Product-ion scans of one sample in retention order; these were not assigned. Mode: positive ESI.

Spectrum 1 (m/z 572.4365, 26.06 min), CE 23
85.058=57
112.087=74
133.086=100
146.917=57
262.023=68
536.069=69

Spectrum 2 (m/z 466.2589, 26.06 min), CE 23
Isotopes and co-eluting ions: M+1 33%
67.014=100
182.204=83
243.773=80
243.873=80
315.959=78
447.715=71

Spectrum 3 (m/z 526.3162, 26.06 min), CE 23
85.070=80
88.978=100
96.019=73
121.867=89
180.217=71
228.965=77
411.204=75
425.428=77
464.862=83

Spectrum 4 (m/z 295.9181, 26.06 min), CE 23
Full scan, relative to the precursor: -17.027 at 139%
57.021=18
113.972=17
202.078=100
203.082=16

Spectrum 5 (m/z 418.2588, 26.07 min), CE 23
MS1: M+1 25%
63.057=19
73.904=28
88.978=25
183.159=21
202.078=100
203.084=22

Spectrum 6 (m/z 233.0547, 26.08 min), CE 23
59.052=16
70.977=16
73.888=16
77.886=17
202.078=93
208.930=16
233.055=100

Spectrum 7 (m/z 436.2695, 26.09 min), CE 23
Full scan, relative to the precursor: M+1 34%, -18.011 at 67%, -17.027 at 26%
87.982=16
100.094=14
201.900=15
202.077=100
203.083=15
245.210=13
334.309=15
381.859=15
422.291=14

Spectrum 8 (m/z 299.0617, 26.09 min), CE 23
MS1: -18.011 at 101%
83.083=17
85.001=15
122.894=16
134.940=16
202.078=100

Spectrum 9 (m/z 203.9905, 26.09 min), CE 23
68.037=14
88.978=17
100.892=12
130.032=15
148.976=14
148.985=13
166.862=14
185.092=13
202.078=71
203.991=100

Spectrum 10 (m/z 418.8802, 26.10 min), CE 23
144.890=19
202.078=100
228.963=27
354.906=17
390.144=17
400.954=17

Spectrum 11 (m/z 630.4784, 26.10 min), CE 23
202.078=100
203.083=21
247.734=19
282.210=18

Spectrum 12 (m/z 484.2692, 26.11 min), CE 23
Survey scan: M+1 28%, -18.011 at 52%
68.012=36
73.054=33
228.962=37
231.017=35
247.274=30
299.049=33
484.274=100

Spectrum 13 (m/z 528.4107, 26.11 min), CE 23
65.965=66
74.099=64
79.034=73
147.918=87
192.819=88
198.082=64
228.970=100
242.294=70
371.229=79
511.384=67

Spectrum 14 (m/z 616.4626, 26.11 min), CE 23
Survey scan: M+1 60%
73.909=80
197.162=86
217.039=78
218.249=75
228.966=100
272.333=75

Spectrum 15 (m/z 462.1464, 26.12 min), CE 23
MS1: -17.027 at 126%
71.899=49
102.898=51
113.135=47
119.084=45
177.055=45
202.090=100
456.668=47

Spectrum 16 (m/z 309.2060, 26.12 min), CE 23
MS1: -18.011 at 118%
54.986=100
105.932=98
228.968=87
234.782=80

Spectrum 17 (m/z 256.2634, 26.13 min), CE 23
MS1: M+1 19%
128.076=1
256.263=100

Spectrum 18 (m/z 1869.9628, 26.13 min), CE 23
173.208=88
202.532=76
222.174=88
252.640=87
254.475=82
266.117=88
295.026=77
388.860=84
562.678=79
998.018=100

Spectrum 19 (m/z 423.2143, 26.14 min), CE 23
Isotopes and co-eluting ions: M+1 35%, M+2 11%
93.982=5
228.971=6
423.214=100

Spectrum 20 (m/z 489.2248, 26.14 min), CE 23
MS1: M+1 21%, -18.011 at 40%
103.974=6
181.062=6
193.770=5
195.159=6
211.220=6
213.051=6
240.276=6
489.225=100

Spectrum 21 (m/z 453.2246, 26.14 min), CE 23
63.089=50
177.785=53
197.249=56
213.965=52
323.895=58
453.223=100

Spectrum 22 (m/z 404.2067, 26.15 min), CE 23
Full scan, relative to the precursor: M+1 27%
58.028=89
77.067=92
140.104=89
165.047=92
250.833=100
280.710=83
357.938=83
367.184=82
386.938=95

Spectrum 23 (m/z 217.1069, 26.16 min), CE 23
54.034=22
132.160=24
155.071=22
217.106=100

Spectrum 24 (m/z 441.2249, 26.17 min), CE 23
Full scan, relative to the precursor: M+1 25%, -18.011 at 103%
66.061=3
80.960=3
206.148=4
228.964=6
342.907=5
441.224=100

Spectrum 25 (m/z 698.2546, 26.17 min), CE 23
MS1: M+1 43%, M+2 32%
137.130=81
236.981=100
304.921=86
405.212=80
554.428=85
607.570=96
624.060=97

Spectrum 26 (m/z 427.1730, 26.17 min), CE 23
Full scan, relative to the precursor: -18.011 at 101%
56.285=18
58.746=17
82.454=19
90.409=22
117.339=17
155.338=16
192.453=16
236.489=17
319.680=15
427.172=100

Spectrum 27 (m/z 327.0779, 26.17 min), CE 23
52.387=17
59.110=17
59.115=19
190.049=21
327.079=100

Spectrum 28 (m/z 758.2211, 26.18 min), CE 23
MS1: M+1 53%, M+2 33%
221.085=20
239.096=30
281.051=46
299.062=100
341.019=15
355.071=54
359.028=45
415.038=41
429.089=85
503.107=57

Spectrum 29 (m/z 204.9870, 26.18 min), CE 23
76.999=10
88.978=18
104.033=9
123.064=9
144.032=10
176.993=12
204.987=100

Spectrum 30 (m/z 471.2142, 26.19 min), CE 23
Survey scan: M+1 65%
98.128=12
145.906=10
167.145=11
225.929=14
471.214=100

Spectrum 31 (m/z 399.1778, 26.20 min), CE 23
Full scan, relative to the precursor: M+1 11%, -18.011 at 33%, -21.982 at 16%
61.967=2
77.891=2
79.897=2
199.073=3
219.023=2
299.951=2
399.178=100

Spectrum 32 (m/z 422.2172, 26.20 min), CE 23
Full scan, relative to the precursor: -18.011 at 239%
67.925=26
72.898=28
85.954=34
88.978=27
208.018=26
228.961=100

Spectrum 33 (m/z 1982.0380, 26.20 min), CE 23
202.089=100
260.836=50
320.040=46
371.196=49
438.731=59
446.642=48
653.106=51
919.990=57
1367.938=50
1836.441=53

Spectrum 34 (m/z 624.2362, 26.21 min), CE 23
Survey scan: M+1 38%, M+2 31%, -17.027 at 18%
160.131=92
273.815=88
363.962=100
531.216=96
602.938=98

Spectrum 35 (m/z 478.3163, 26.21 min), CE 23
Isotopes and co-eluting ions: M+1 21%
84.112=62
84.958=50
138.059=54
202.090=100
398.267=58

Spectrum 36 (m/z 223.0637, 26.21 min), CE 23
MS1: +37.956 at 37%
207.033=18
223.064=100

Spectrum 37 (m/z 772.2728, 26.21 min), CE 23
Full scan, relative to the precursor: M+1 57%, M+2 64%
88.978=100
107.967=90
119.063=57
137.949=62
396.128=58
406.483=59

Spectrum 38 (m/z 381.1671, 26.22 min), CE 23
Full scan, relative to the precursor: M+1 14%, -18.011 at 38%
68.967=6
117.860=6
121.026=5
283.807=5
381.167=100

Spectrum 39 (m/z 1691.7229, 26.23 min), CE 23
341.881=96
531.913=90
542.265=80
839.461=86
1115.855=100
1147.042=99
1187.154=96
1266.843=81
1601.285=83

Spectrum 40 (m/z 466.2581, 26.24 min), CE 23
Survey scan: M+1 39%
50.079=62
202.090=100
225.140=45
228.967=69
396.153=50

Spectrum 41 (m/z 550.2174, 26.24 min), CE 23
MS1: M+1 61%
81.090=53
81.900=57
110.977=51
228.971=100

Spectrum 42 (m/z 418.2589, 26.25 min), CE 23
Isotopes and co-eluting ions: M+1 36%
69.047=70
79.868=70
88.978=100
105.979=62
140.945=70
146.114=80
228.962=82
256.099=66
258.171=64
351.170=68

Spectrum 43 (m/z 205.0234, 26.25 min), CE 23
88.978=19
181.124=6
205.023=100

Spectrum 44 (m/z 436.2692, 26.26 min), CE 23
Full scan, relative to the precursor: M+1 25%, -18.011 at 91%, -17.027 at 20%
88.978=100
138.896=94
275.112=95
352.267=92

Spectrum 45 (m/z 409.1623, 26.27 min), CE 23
88.978=14
90.985=13
203.085=100
228.965=20
318.793=18
409.162=31

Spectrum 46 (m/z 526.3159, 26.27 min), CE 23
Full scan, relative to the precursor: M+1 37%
64.003=76
64.930=71
133.035=78
228.967=100
232.792=98
241.912=90
277.117=87

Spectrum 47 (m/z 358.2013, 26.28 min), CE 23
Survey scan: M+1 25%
52.056=50
59.966=63
111.037=72
113.860=65
258.943=62
266.732=64
298.126=56
309.041=57
317.372=55
358.201=100

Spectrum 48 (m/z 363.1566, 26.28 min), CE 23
50.001=11
131.922=11
154.156=12
228.267=12
230.961=14
299.335=14
363.156=100

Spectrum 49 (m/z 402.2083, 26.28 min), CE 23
111.079=77
121.857=85
136.128=100
198.892=100
222.095=76
283.169=83

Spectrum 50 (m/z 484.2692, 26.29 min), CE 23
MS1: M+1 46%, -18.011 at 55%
169.818=21
228.967=41
259.906=22
284.737=21
484.275=100

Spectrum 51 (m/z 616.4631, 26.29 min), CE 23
89.060=100
219.164=92
228.979=90
326.708=79
395.993=90
468.753=92
486.002=84

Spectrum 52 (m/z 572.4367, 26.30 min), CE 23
61.005=85
74.099=89
91.050=83
132.992=85
198.986=85
370.378=89
441.481=85
461.890=100

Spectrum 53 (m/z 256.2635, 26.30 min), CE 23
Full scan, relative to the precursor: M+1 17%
256.184=1
256.263=100

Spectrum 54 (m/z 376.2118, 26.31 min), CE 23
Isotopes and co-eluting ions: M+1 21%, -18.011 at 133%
59.897=61
160.898=64
196.189=53
202.090=100
253.836=52
273.746=62
300.694=56
348.835=52

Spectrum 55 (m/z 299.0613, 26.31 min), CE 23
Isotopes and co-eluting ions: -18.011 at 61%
55.033=32
55.902=31
63.023=32
215.158=32
225.128=55
228.962=100
269.744=35
299.061=36

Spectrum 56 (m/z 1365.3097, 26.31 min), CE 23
185.198=73
446.285=79
488.891=74
496.002=83
515.154=71
692.739=84
798.618=100
1175.365=84

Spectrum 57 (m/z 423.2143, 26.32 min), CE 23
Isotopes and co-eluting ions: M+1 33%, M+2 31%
72.883=4
155.878=3
213.847=3
228.965=4
261.207=4
289.025=4
310.001=3
423.214=100

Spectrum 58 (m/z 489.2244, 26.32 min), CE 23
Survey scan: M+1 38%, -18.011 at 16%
168.094=3
182.926=4
276.764=4
400.985=6
489.225=100

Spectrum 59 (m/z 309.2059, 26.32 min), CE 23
50.410=90
57.502=97
58.344=85
85.263=91
110.136=100
297.813=95

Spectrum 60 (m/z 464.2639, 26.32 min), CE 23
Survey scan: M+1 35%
53.929=11
60.898=14
79.884=13
133.897=13
154.875=13
202.077=100
228.973=13
270.027=14

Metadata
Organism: Homo sapiens
MS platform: Thermo Orbitrap Exploris 240
This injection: treatment: HCMV infection (TB40/E-GFP); material: cultured fibroblast cells; strain: HFF-hTERT fibroblasts; time: 72 hours post infection; sample source: Primary human fibroblast cells (HFF)
Project: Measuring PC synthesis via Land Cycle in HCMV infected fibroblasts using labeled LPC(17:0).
